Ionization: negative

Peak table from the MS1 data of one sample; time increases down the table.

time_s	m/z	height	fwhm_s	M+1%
457	145.902	1.4e1	7	-
458	158.893	2.8e1	31	-
458	200.890	2.4e1	8	-
458	190.889	1.3e1	9	-
458	176.845	1.2e1	10	-
458	496.679	3.0e0	12	-
459	187.888	1.0e1	9	-
459	188.892	8.1e0	8	-
460	100.932	1.3e1	10	-
460	189.887	1.0e1	8	-
460	259.817	7.7e0	14	-
461	103.917	7.4e0	16	-
461	118.923	3.4e0	7	-
464	140.898	1.8e1	20	-
464	238.858	5.7e0	10	-
464	104.928	5.1e0	11	-
464	136.894	5.1e0	12	-
465	144.897	2.6e1	22	-
465	659.411	1.1e1	9	-
465	134.892	6.1e0	8	-
466	260.817	1.3e1	7	-
467	145.898	1.6e1	11	-
467	176.853	1.6e1	8	-
470	305.779	1.2e1	6	-
470	262.818	1.1e1	12	-
470	103.920	1.0e1	37	-
471	739.217	7.1e0	13	-
472	302.781	1.4e1	8	-
472	147.891	3.0e0	8	-
473	174.867	1.4e1	15	-
474	143.899	2.7e1	15	-
474	117.926	1.2e1	8	-
475	146.896	2.7e1	11	-
475	134.889	5.1e0	6	-
476	140.900	1.6e1	54	-
476	178.844	1.5e1	9	-
476	145.903	1.2e1	5	-
476	184.890	1.0e1	8	-
478	577.151	1.1e1	9	-
478	112.985	7.1e0	13	-
478	245.866	5.1e0	6	-
479	118.926	1.0e1	14	-
480	508.636	3.0e0	6	-
481	244.862	9.1e0	7	-
481	217.823	7.1e0	9	-
481	167.975	5.1e0	10	-
482	117.931	1.4e1	5	-
482	304.780	1.1e1	4	-
483	158.892	2.7e1	37	-
483	242.860	1.3e1	6	-
483	259.811	5.1e0	9	-
484	142.900	1.2e1	5	-
484	246.935	9.1e0	9	-
484	101.969	7.1e0	10	-
485	158.895	2.5e1	9	-
485	226.834	4.1e0	9	-
487	137.009	1.3e1	24	-
488	303.789	8.1e0	9	-
488	497.740	5.1e0	8	-
490	163.894	8.1e0	13	-
491	304.788	1.4e1	5	-
491	238.867	8.1e0	11	-
491	187.887	6.2e0	5	-
491	593.159	6.1e0	9	-
491	152.911	3.0e0	6	-
492	308.784	9.1e0	11	-
493	176.854	1.2e1	9	-
493	258.825	1.0e1	7	-
493	280.787	3.0e0	8	-
494	100.931	1.5e1	8	-
496	143.899	1.8e1	38	-
496	174.861	1.6e1	13	-
496	142.897	1.6e1	15	-
496	240.865	1.0e1	9	-
497	100.934	1.7e1	15	-
497	305.790	1.1e1	8	-
497	345.861	6.1e0	7	-
498	144.895	2.5e1	7	-
498	134.892	1.0e1	6	-
498	387.781	4.1e0	8	-
499	218.832	6.1e0	12	-
499	245.814	4.1e0	13	-
500	238.866	6.1e0	9	-
501	250.941	1.2e1	10	-
501	301.789	6.5e0	5	-
501	114.934	5.1e0	4	-
502	104.928	4.1e0	9	-
504	158.897	2.7e1	4	-
504	142.893	1.7e1	6	-
504	243.847	7.1e0	10	-
504	187.886	7.1e0	11	-
506	178.847	1.9e1	23	-
506	176.851	1.2e1	7	-
506	216.833	6.1e0	10	-
507	270.859	1.0e1	32	-
507	531.716	5.1e0	9	-
507	447.809	4.1e0	9	-
508	118.926	1.0e1	6	-
508	361.716	7.1e0	10	-
509	200.896	2.3e1	7	-
509	242.868	7.1e0	11	-
511	134.895	1.1e1	5	-
511	190.930	4.1e0	7	-
511	204.886	4.1e0	6	-
514	144.897	2.1e1	12	-
514	493.222	1.4e1	7	-
514	163.885	1.0e1	6	-
514	101.970	7.8e0	12	-
516	117.929	1.9e1	12	-
516	174.865	1.4e1	6	-
516	272.785	4.1e0	8	-
517	552.226	1.6e1	8	-
517	246.855	1.0e1	14	-
518	306.786	8.1e0	6	-
518	320.781	7.1e0	7	-
521	146.936	1.4e1	13	-
521	145.898	1.1e1	5	-
521	169.878	3.0e0	5	-
522	142.891	1.6e1	21	-
523	342.847	6.1e0	6	-
526	140.903	1.3e1	7	-
526	136.891	9.1e0	15	-
526	401.805	8.1e0	10	-
529	190.889	9.1e0	14	-
529	809.378	5.1e0	12	-
530	101.966	6.1e0	17	-
532	200.891	2.4e1	17	-
533	222.831	8.1e0	6	-
534	144.896	2.8e1	9	-
534	102.947	1.5e1	6	-
534	202.896	7.2e0	17	-
534	318.759	6.1e0	11	-
536	156.892	2.5e1	10	-
536	270.862	1.2e1	8	-
536	146.937	1.1e1	10	-
537	136.894	1.1e1	3	-
537	134.892	9.1e0	7	-
537	532.105	5.8e0	6	-
537	172.869	5.1e0	5	-
537	639.028	5.1e0	7	-
538	142.896	1.3e1	7	-
539	112.985	6.4e0	28	-
539	671.974	6.1e0	8	-
540	270.868	1.0e1	9	-
540	260.822	1.0e1	14	-
541	148.899	1.4e1	16	-
542	258.836	7.9e0	6	-
542	320.749	4.1e0	16	-
542	198.903	4.1e0	6	-
543	137.007	1.7e1	9	-
543	250.942	1.0e1	10	-
543	627.006	9.1e0	5	-
543	778.925	5.1e0	8	-
545	632.999	1.5e1	19	-
545	101.966	8.1e0	9	-
546	776.907	8.1e0	5	-
546	672.958	7.1e0	10	-
546	129.932	4.4e0	11	-
547	136.894	6.1e0	7	-
548	100.934	2.2e1	46	-
548	782.937	9.1e0	10	-
549	117.929	1.5e1	30	-
551	243.818	6.1e0	6	-
552	156.896	2.4e1	14	-
552	102.952	1.5e1	7	-
552	246.855	1.1e1	20	-
552	242.858	5.7e0	10	-
553	180.854	1.0e1	14	-
554	144.895	2.7e1	15	-
554	174.865	1.8e1	26	-
554	240.863	9.1e0	5	-
554	102.934	9.1e0	13	-
555	146.897	2.7e1	21	-
556	163.888	9.1e0	10	-
556	344.862	8.1e0	7	-
557	176.851	1.5e1	14	-
557	134.895	1.0e1	6	-
558	178.844	1.4e1	5	-
560	161.895	2.6e1	18	-
560	137.010	1.3e1	19	-
564	229.176	6.1e0	7	-
565	168.991	5.1e0	7	-
566	144.894	2.7e1	12	-
566	164.896	2.5e1	13	-
567	143.900	1.8e1	10	-
567	262.821	1.2e1	6	-
567	238.865	7.1e0	10	-
567	401.821	7.1e0	6	-
568	136.895	7.1e0	6	-
568	158.938	4.1e0	7	-
569	270.869	8.1e0	16	-
570	101.965	1.1e1	5	-
571	201.897	8.1e0	8	-
571	112.987	5.1e0	7	-
572	146.899	2.8e1	37	-
572	189.887	6.1e0	9	-
573	646.646	4.1e0	8	-
574	215.166	4.1e0	6	-
576	145.898	1.0e1	10	-
578	175.867	4.1e0	11	-
